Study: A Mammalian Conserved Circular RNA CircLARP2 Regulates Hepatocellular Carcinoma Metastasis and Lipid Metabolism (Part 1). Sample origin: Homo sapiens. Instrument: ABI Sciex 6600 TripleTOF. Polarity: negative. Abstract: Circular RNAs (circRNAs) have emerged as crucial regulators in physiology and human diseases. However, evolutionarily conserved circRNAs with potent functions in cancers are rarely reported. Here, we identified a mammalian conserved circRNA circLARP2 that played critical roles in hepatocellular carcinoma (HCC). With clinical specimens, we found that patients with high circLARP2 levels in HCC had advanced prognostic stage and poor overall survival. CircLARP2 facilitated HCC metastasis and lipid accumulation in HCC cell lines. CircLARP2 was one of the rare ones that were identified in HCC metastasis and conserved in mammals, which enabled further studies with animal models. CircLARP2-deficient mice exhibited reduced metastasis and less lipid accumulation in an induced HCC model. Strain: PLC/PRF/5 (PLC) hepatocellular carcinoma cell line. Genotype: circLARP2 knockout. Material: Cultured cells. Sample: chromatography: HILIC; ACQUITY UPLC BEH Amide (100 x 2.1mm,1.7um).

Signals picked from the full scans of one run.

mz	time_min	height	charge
1061.868	4.85	2.3e3	-
1140.747	4.85	2.3e3	1
1003.840	4.85	2.3e3	-
1101.811	4.85	2.3e3	-
433.079	4.85	2.3e3	-
963.881	4.85	2.3e3	-
904.864	4.85	2.1e3	-
1193.820	4.85	1.9e3	1
667.978	4.85	1.7e3	-
998.884	4.85	1.4e3	-
922.954	4.85	1.3e3	-
956.912	4.85	1.2e3	-
860.973	4.85	1.2e3	-
962.922	4.85	1.2e3	-
924.828	4.85	1.1e3	-
632.872	4.85	1.1e3	-
554.891	4.85	1.1e3	-
547.180	4.85	1.1e3	-
569.008	4.86	6.3e3	-
666.998	4.86	5.7e3	-
941.814	4.86	5.4e3	-
373.055	4.86	4.1e3	-
663.016	4.86	4.0e3	-
884.761	4.86	3.8e3	-
905.851	4.86	3.7e3	-
999.854	4.86	3.5e3	-
711.902	4.86	3.2e3	-
767.936	4.86	3.1e3	-
1137.772	4.86	3.1e3	-
670.957	4.86	2.9e3	-
847.829	4.86	2.9e3	1
476.008	4.86	2.8e3	-
802.908	4.86	2.8e3	-
768.951	4.86	2.7e3	-
1099.814	4.86	2.5e3	-
468.067	4.86	2.3e3	-
567.033	4.86	2.1e3	-
804.915	4.86	2.1e3	-
866.901	4.86	1.8e3	-
727.012	4.86	1.8e3	-
